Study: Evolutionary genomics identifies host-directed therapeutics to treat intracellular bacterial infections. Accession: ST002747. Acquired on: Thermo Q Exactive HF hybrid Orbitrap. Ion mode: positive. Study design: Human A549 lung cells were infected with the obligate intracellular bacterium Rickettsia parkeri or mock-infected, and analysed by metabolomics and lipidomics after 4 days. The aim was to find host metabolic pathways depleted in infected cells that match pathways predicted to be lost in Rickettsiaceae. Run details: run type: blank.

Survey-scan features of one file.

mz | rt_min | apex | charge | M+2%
77.109 | 5.74 | 1.8e5 | - | -
446.260 | 5.74 | 1.3e5 | 1 | -
150.077 | 5.74 | 9.8e4 | - | -
196.152 | 5.74 | 8.2e4 | - | -
214.115 | 5.74 | 7.5e4 | - | -
196.161 | 5.75 | 2.7e5 | - | -
253.180 | 5.75 | 7.9e4 | - | -
414.960 | 5.75 | 7.5e4 | - | -
186.058 | 5.75 | 6.8e4 | - | -
847.602 | 5.75 | 6.6e4 | - | -
358.207 | 5.76 | 2.6e5 | 1 | -
196.119 | 5.76 | 9.7e4 | - | -
402.233 | 5.77 | 1.9e5 | 1 | -
167.013 | 5.77 | 1.0e5 | - | -
196.153 | 5.77 | 8.9e4 | - | -
708.511 | 5.77 | 8.4e4 | - | -
535.337 | 5.77 | 7.8e4 | - | -
210.112 | 5.77 | 7.6e4 | - | -
262.086 | 5.77 | 7.1e4 | - | -
134.118 | 5.79 | 6.1e5 | - | -
259.148 | 5.79 | 1.5e5 | - | -
80.049 | 5.80 | 4.7e5 | - | -
241.204 | 5.80 | 3.8e5 | 2 | -
196.218 | 5.80 | 7.4e4 | - | -
152.152 | 5.80 | 8.5e5 | 1 | -
196.159 | 5.80 | 2.5e5 | - | -
151.146 | 5.80 | 1.1e5 | - | -
755.555 | 5.81 | 7.0e4 | - | -
132.102 | 5.83 | 9.0e5 | - | -
173.128 | 5.83 | 1.6e5 | - | -
291.244 | 5.83 | 8.6e4 | - | -
60.064 | 5.84 | 9.8e5 | - | -
103.061 | 5.84 | 3.3e5 | - | -
84.081 | 5.84 | 4.0e5 | - | -
142.097 | 5.85 | 2.4e5 | - | -
196.183 | 5.85 | 8.0e4 | - | -
116.071 | 5.86 | 5.6e5 | - | -
314.181 | 5.86 | 3.4e5 | 1 | -
162.113 | 5.86 | 7.6e4 | - | -
60.064 | 5.87 | 1.1e6 | - | -
112.051 | 5.87 | 3.6e5 | - | -
80.050 | 5.88 | 4.4e5 | - | -
214.030 | 5.89 | 1.2e5 | - | -
847.603 | 5.89 | 8.0e4 | 1 | -
133.080 | 5.90 | 9.9e4 | - | -
129.158 | 5.90 | 9.2e4 | - | -
60.064 | 5.91 | 1.1e6 | - | -
196.154 | 5.91 | 9.5e4 | - | -
60.045 | 5.91 | 6.0e5 | - | -
196.221 | 5.91 | 8.6e4 | - | -
83.060 | 5.92 | 1.1e6 | - | -
93.074 | 5.92 | 4.2e5 | - | -
115.087 | 5.92 | 4.0e5 | - | -
196.186 | 5.92 | 6.4e4 | - | -
258.127 | 5.93 | 1.1e5 | - | -
152.057 | 5.95 | 2.0e5 | - | -
196.183 | 5.96 | 1.1e5 | - | -
83.060 | 5.96 | 1.1e6 | - | -
112.051 | 5.96 | 3.9e5 | 1 | -
60.058 | 5.96 | 3.2e5 | - | -
132.102 | 5.98 | 8.4e5 | - | -
92.037 | 5.98 | 5.0e5 | - | -
235.119 | 5.98 | 1.3e5 | - | -
189.160 | 5.98 | 9.4e4 | - | -
83.060 | 5.99 | 1.0e6 | - | -
146.118 | 5.99 | 8.0e5 | 1 | -
107.090 | 6.00 | 7.0e4 | - | -
105.045 | 6.00 | 6.6e4 | - | -
172.119 | 6.01 | 1.6e5 | - | -
72.081 | 6.03 | 5.0e5 | - | -
286.083 | 6.03 | 1.2e5 | - | -
197.168 | 6.03 | 9.3e4 | - | -
156.113 | 6.03 | 7.2e4 | - | -
139.050 | 6.03 | 6.6e4 | - | -
132.102 | 6.03 | 7.7e5 | - | -
264.101 | 6.03 | 5.5e5 | 1 | -
90.055 | 6.03 | 3.7e5 | - | -
196.218 | 6.03 | 8.0e4 | - | -
80.049 | 6.05 | 3.8e5 | - | -
196.156 | 6.05 | 1.1e5 | - | -
132.102 | 6.06 | 8.1e5 | - | -
251.047 | 6.07 | 7.5e4 | - | -
60.058 | 6.08 | 3.2e5 | - | -
337.142 | 6.08 | 2.7e5 | - | -
196.180 | 6.08 | 2.5e5 | - | -
184.058 | 6.08 | 1.7e5 | - | -
240.207 | 6.08 | 1.2e5 | - | -
196.189 | 6.08 | 6.4e4 | - | -
116.071 | 6.09 | 5.6e5 | - | -
114.066 | 6.09 | 4.0e5 | 1 | -
111.055 | 6.09 | 1.5e5 | - | -
83.060 | 6.10 | 9.7e5 | - | -
92.037 | 6.10 | 5.3e5 | - | -
254.223 | 6.10 | 1.9e5 | - | -
60.045 | 6.12 | 5.4e5 | - | -
72.081 | 6.12 | 4.3e5 | - | -
214.070 | 6.12 | 1.3e5 | - | -
442.220 | 6.12 | 7.5e4 | - | -
214.067 | 6.13 | 9.4e4 | - | -
117.091 | 6.14 | 7.5e4 | - | -
114.066 | 6.14 | 4.0e5 | - | -
359.124 | 6.14 | 1.0e5 | - | -
214.034 | 6.15 | 1.2e5 | - | -
189.160 | 6.15 | 9.1e4 | - | -
268.153 | 6.15 | 8.0e4 | - | -
196.152 | 6.15 | 7.4e4 | - | -
60.064 | 6.16 | 9.2e5 | - | -
88.076 | 6.16 | 8.0e5 | - | -
72.081 | 6.16 | 4.0e5 | - | -
134.118 | 6.16 | 1.8e5 | - | -
107.967 | 6.16 | 8.7e4 | - | -
149.136 | 6.16 | 8.2e5 | 1 | -
272.143 | 6.17 | 9.9e4 | - | -
103.131 | 6.18 | 1.3e5 | - | -
144.066 | 6.18 | 1.2e5 | - | -
139.050 | 6.18 | 7.6e4 | - | -
126.066 | 6.19 | 2.0e5 | - | -
83.060 | 6.19 | 9.0e5 | - | -
114.091 | 6.19 | 7.2e5 | - | -
194.075 | 6.19 | 3.4e5 | 1 | -
277.965 | 6.19 | 6.9e4 | - | -
139.084 | 6.20 | 1.2e5 | - | -
97.084 | 6.21 | 1.1e5 | - | -
137.071 | 6.21 | 8.1e4 | - | -
209.121 | 6.21 | 8.9e4 | - | -
90.055 | 6.22 | 4.3e5 | - | -
116.082 | 6.22 | 1.7e5 | - | -
95.086 | 6.22 | 9.2e4 | - | -
220.102 | 6.22 | 9.1e4 | - | -
196.153 | 6.22 | 6.8e4 | - | -
142.004 | 6.23 | 1.2e5 | - | -
141.959 | 6.23 | 1.0e5 | - | -
120.102 | 6.23 | 2.7e5 | - | -
214.034 | 6.24 | 1.3e5 | - | -
214.146 | 6.25 | 1.6e5 | - | -
214.099 | 6.25 | 4.9e5 | - | -
77.039 | 6.25 | 3.1e5 | - | -
273.138 | 6.25 | 6.3e4 | - | -
214.102 | 6.26 | 5.4e5 | - | -
214.148 | 6.26 | 1.4e5 | - | -
255.218 | 6.26 | 1.3e5 | - | -
213.211 | 6.26 | 6.5e4 | - | -
214.973 | 6.26 | 6.4e4 | - | -
61.053 | 6.27 | 1.0e6 | - | -
112.112 | 6.27 | 9.9e5 | - | -
179.118 | 6.27 | 2.0e5 | - | -
197.167 | 6.27 | 1.2e5 | - | -
196.121 | 6.28 | 8.3e4 | - | -
76.076 | 6.28 | 9.1e5 | - | -
412.209 | 6.28 | 7.9e5 | 1 | -
114.091 | 6.29 | 7.1e5 | - | -
83.060 | 6.30 | 9.3e5 | - | -
60.064 | 6.30 | 6.6e5 | - | -
270.155 | 6.30 | 4.3e5 | - | -
253.128 | 6.31 | 2.2e5 | - | -
275.110 | 6.31 | 1.9e5 | - | -
565.566 | 6.31 | 7.8e4 | - | -
214.151 | 6.31 | 6.4e4 | - | -
214.109 | 6.32 | 1.9e5 | - | -
214.066 | 6.32 | 1.1e5 | - | -
196.187 | 6.32 | 9.1e4 | - | -
60.064 | 6.32 | 8.2e5 | - | -
122.081 | 6.32 | 4.4e5 | - | -
235.127 | 6.32 | 2.2e5 | - | -
257.109 | 6.32 | 1.5e5 | - | -
89.060 | 6.32 | 1.1e5 | - | -
196.118 | 6.33 | 1.0e5 | - | -
279.164 | 6.33 | 6.3e4 | - | -
196.156 | 6.34 | 1.0e5 | - | -
136.097 | 6.34 | 1.0e5 | - | -
226.180 | 6.34 | 6.8e4 | - | -
103.956 | 6.35 | 8.2e4 | - | -
72.081 | 6.36 | 4.3e5 | - | -
176.147 | 6.36 | 2.9e5 | - | -
172.956 | 6.37 | 1.7e5 | - | -
88.076 | 6.39 | 7.2e5 | - | -
196.156 | 6.39 | 1.1e5 | - | -
107.090 | 6.39 | 6.7e4 | - | -
214.067 | 6.40 | 8.6e4 | - | -
83.060 | 6.41 | 8.0e5 | - | -
196.180 | 6.41 | 2.3e5 | - | -
234.214 | 6.41 | 1.5e5 | - | -
145.108 | 6.44 | 8.9e4 | - | -
86.060 | 6.44 | 7.8e5 | 1 | -
225.205 | 6.44 | 1.6e5 | - | -
61.040 | 6.45 | 1.2e6 | - | -
147.076 | 6.45 | 4.4e5 | 1 | -
104.071 | 6.45 | 4.1e5 | - | -
184.058 | 6.45 | 1.8e5 | - | -
145.108 | 6.46 | 1.2e5 | - | -
180.102 | 6.46 | 8.1e4 | - | -
141.113 | 6.47 | 1.1e6 | 1 | -
164.128 | 6.47 | 5.9e5 | 1 | -
122.081 | 6.47 | 5.6e5 | - | -
170.100 | 6.47 | 4.6e5 | - | -
64.016 | 6.47 | 4.2e5 | - | -
152.057 | 6.47 | 2.7e5 | - | -
159.088 | 6.47 | 1.3e5 | - | -
172.113 | 6.47 | 1.1e5 | - | -
196.222 | 6.47 | 8.0e4 | - | -
92.071 | 6.47 | 6.5e4 | - | -
75.055 | 6.48 | 7.9e4 | - | -
120.102 | 6.48 | 7.3e4 | - | -
214.031 | 6.48 | 1.4e5 | - | -
196.156 | 6.49 | 8.6e4 | - | -
141.113 | 6.50 | 1.0e6 | - | -
236.939 | 6.50 | 1.3e5 | - | -
61.040 | 6.51 | 1.1e6 | - | -
60.058 | 6.51 | 1.4e5 | - | -
145.097 | 6.51 | 9.9e4 | - | -
142.050 | 6.51 | 8.7e4 | - | -
214.147 | 6.51 | 1.4e5 | - | -
214.070 | 6.52 | 1.4e5 | - | -
132.102 | 6.53 | 9.2e5 | - | -
83.060 | 6.53 | 6.5e5 | - | -
158.118 | 6.53 | 1.0e5 | - | -
162.907 | 6.54 | 8.2e4 | - | -
168.066 | 6.55 | 6.7e4 | - | -
196.221 | 6.55 | 8.7e4 | - | -
196.187 | 6.55 | 6.4e4 | - | -
83.060 | 6.56 | 7.3e5 | - | -
146.118 | 6.56 | 3.2e5 | - | -
196.161 | 6.56 | 2.9e5 | - | -
80.948 | 6.56 | 2.0e5 | - | -
104.071 | 6.56 | 1.4e5 | - | -
197.168 | 6.56 | 1.2e5 | - | -
127.087 | 6.56 | 9.3e4 | - | -
139.050 | 6.56 | 6.6e4 | - | -
61.040 | 6.57 | 9.6e5 | - | -
115.087 | 6.57 | 2.4e5 | - | -
196.180 | 6.57 | 2.2e5 | - | -
196.156 | 6.57 | 1.0e5 | - | -
196.119 | 6.57 | 9.8e4 | - | -
214.105 | 6.57 | 2.1e5 | - | -
87.092 | 6.57 | 1.3e5 | - | -
60.064 | 6.58 | 3.5e5 | - | -
196.183 | 6.58 | 1.0e5 | - | -
72.081 | 6.60 | 3.8e5 | - | -
111.055 | 6.60 | 9.2e4 | - | -
88.076 | 6.60 | 6.4e5 | - | -
76.076 | 6.60 | 1.4e5 | - | -
166.107 | 6.60 | 1.4e5 | - | -
214.149 | 6.61 | 1.4e5 | - | -
214.063 | 6.61 | 8.1e4 | - | -
61.040 | 6.62 | 9.1e5 | - | -
214.112 | 6.62 | 7.4e4 | - | -
132.102 | 6.64 | 7.4e5 | - | -
112.112 | 6.64 | 4.6e5 | - | -
90.055 | 6.64 | 4.2e5 | - | -
196.179 | 6.64 | 2.3e5 | - | -
208.170 | 6.64 | 2.5e5 | - | -
214.034 | 6.64 | 1.1e5 | - | -
286.097 | 6.66 | 1.1e5 | - | -
716.024 | 6.66 | 9.8e4 | - | -
714.028 | 6.66 | 7.7e4 | - | -
713.067 | 6.68 | 6.4e5 | 1 | 73
711.070 | 6.68 | 5.5e5 | 1 | -
709.073 | 6.68 | 2.8e5 | - | -
717.061 | 6.68 | 2.8e5 | - | -
615.404 | 6.68 | 2.5e5 | 1 | -
251.119 | 6.68 | 1.3e5 | - | -
718.022 | 6.68 | 1.2e5 | - | -
719.058 | 6.68 | 1.2e5 | - | -
338.342 | 6.68 | 9.4e4 | - | -
720.019 | 6.68 | 7.8e4 | - | -
554.057 | 6.68 | 7.6e4 | - | -
707.075 | 6.68 | 7.0e4 | - | -
338.050 | 6.69 | 6.4e4 | - | -
214.099 | 6.70 | 3.7e5 | - | -
552.060 | 6.70 | 7.7e4 | - | -
77.039 | 6.71 | 2.5e5 | - | -
170.100 | 6.73 | 3.4e5 | - | -
172.113 | 6.73 | 8.8e4 | - | -
61.040 | 6.74 | 8.0e5 | - | -
80.948 | 6.74 | 1.2e5 | - | -
111.055 | 6.74 | 1.1e5 | - | -
214.146 | 6.76 | 1.6e5 | - | -
172.956 | 6.76 | 1.1e5 | - | -
210.079 | 6.76 | 8.3e4 | - | -
149.133 | 6.76 | 7.9e4 | - | -
196.221 | 6.76 | 7.2e4 | - | -
145.108 | 6.77 | 4.0e5 | - | -
214.109 | 6.77 | 1.3e5 | - | -
184.058 | 6.77 | 9.6e4 | - | -
214.067 | 6.77 | 9.6e4 | - | -
151.146 | 6.78 | 8.2e5 | 1 | -
83.060 | 6.78 | 7.1e5 | - | -
88.076 | 6.78 | 6.7e5 | - | -
218.093 | 6.78 | 5.4e5 | - | -
196.161 | 6.78 | 2.5e5 | - | -
196.180 | 6.78 | 2.4e5 | - | -
196.156 | 6.78 | 1.1e5 | - | -
150.140 | 6.78 | 8.9e4 | - | -
286.097 | 6.78 | 7.1e4 | - | -
169.091 | 6.78 | 7.0e4 | - | -
240.075 | 6.78 | 5.6e5 | 1 | -
177.131 | 6.78 | 5.1e5 | - | -
93.074 | 6.78 | 3.8e5 | - | -
235.120 | 6.78 | 2.3e5 | - | -
190.098 | 6.78 | 1.3e5 | - | -
254.093 | 6.78 | 6.7e4 | - | -
251.000 | 6.78 | 6.7e4 | - | -
194.106 | 6.79 | 1.2e5 | - | -
205.097 | 6.79 | 9.9e4 | - | -
236.938 | 6.79 | 8.4e4 | - | -
300.024 | 6.79 | 6.8e4 | - | -
255.043 | 6.79 | 6.5e4 | - | -
61.040 | 6.80 | 7.0e5 | - | -
135.097 | 6.80 | 1.4e5 | - | -
150.085 | 6.80 | 1.1e5 | - | -
196.183 | 6.80 | 9.8e4 | - | -
184.986 | 6.80 | 8.9e4 | - | -
196.219 | 6.80 | 7.8e4 | - | -
181.988 | 6.80 | 7.2e4 | - | -
256.049 | 6.81 | 8.9e5 | 1 | 9
122.081 | 6.81 | 7.3e5 | 1 | -
191.089 | 6.81 | 5.8e5 | - | -
90.055 | 6.81 | 3.9e5 | - | -
142.004 | 6.81 | 1.1e5 | - | -
209.122 | 6.81 | 1.2e6 | - | -
193.102 | 6.81 | 1.1e6 | - | -
88.076 | 6.81 | 7.9e5 | - | -
112.896 | 6.81 | 4.2e5 | - | -
164.123 | 6.81 | 2.5e5 | - | -
231.084 | 6.81 | 1.9e5 | - | -
96.922 | 6.81 | 1.3e5 | - | -
211.126 | 6.81 | 9.9e4 | - | -
178.135 | 6.81 | 6.5e4 | - | -
109.092 | 6.82 | 4.7e5 | 1 | -
195.142 | 6.82 | 3.7e5 | - | -
270.066 | 6.82 | 1.4e5 | - | -
120.081 | 6.82 | 1.1e5 | - | -
163.116 | 6.82 | 9.3e4 | - | -
391.222 | 6.82 | 8.9e4 | - | -
255.106 | 6.82 | 8.0e4 | - | -
196.187 | 6.82 | 6.8e4 | - | -
208.116 | 6.82 | 6.4e4 | - | -
234.115 | 6.82 | 6.3e4 | - | -
248.084 | 6.83 | 6.7e5 | - | -
166.086 | 6.83 | 4.1e5 | 1 | -
271.080 | 6.83 | 3.4e5 | - | -
375.098 | 6.83 | 2.2e5 | - | -
108.086 | 6.83 | 2.2e5 | - | -
172.124 | 6.83 | 2.1e5 | - | -
157.110 | 6.83 | 2.1e5 | - | -
137.087 | 6.83 | 1.8e5 | - | -
122.090 | 6.83 | 1.7e5 | - | -
215.163 | 6.83 | 1.1e5 | - | -
218.100 | 6.83 | 1.0e5 | - | -
112.076 | 6.83 | 9.2e4 | - | -
224.095 | 6.83 | 8.3e4 | - | -
233.122 | 6.83 | 7.3e4 | - | -
222.149 | 6.83 | 6.7e4 | - | -
156.103 | 6.83 | 6.4e4 | - | -
129.066 | 6.83 | 6.3e4 | - | -
61.040 | 6.83 | 6.7e5 | - | -
110.098 | 6.83 | 3.5e5 | - | -
209.102 | 6.83 | 2.9e5 | - | -
113.087 | 6.83 | 2.8e5 | - | -
175.134 | 6.83 | 2.0e5 | - | -
286.040 | 6.83 | 1.7e5 | - | -
126.118 | 6.83 | 1.6e5 | - | -
226.128 | 6.83 | 1.2e5 | - | -
446.135 | 6.83 | 1.1e5 | - | -
72.044 | 6.83 | 9.5e4 | - | -
138.093 | 6.83 | 9.0e4 | - | -
222.099 | 6.83 | 8.6e4 | - | -
121.084 | 6.83 | 8.0e4 | - | -
123.096 | 6.83 | 7.6e4 | - | -
346.032 | 6.83 | 7.4e4 | - | -
132.088 | 6.84 | 4.2e5 | - | -
212.092 | 6.84 | 1.5e5 | - | -
308.007 | 6.84 | 7.6e4 | - | -
234.074 | 6.85 | 3.1e5 | - | -
247.058 | 6.86 | 5.3e5 | - | -
213.117 | 6.86 | 4.5e5 | 1 | -
266.152 | 6.86 | 6.9e4 | - | -
200.032 | 6.86 | 2.2e5 | - | -
323.981 | 6.86 | 2.2e5 | - | -
351.099 | 6.86 | 1.6e5 | 1 | -
325.978 | 6.86 | 1.2e5 | - | -
249.042 | 6.86 | 9.8e4 | - | -
461.133 | 6.86 | 7.1e4 | - | -
397.913 | 6.87 | 6.8e4 | - | -
334.010 | 6.88 | 1.2e5 | - | -
407.942 | 6.88 | 9.6e4 | - | -
214.102 | 6.88 | 3.8e5 | - | -
417.971 | 6.88 | 8.5e4 | - | -
208.884 | 6.88 | 7.2e4 | - | -
274.873 | 6.88 | 7.1e4 | - | -
290.847 | 6.89 | 3.9e5 | - | -
280.818 | 6.89 | 2.6e5 | - | -
282.816 | 6.89 | 1.5e5 | - | -
156.042 | 6.89 | 8.1e4 | - | -
122.925 | 6.90 | 7.1e5 | - | -
206.886 | 6.90 | 2.7e5 | - | -
124.923 | 6.90 | 1.1e5 | - | -
292.845 | 6.90 | 1.0e5 | - | -
186.828 | 6.90 | 7.3e4 | - | -
214.067 | 6.90 | 6.9e4 | - | -
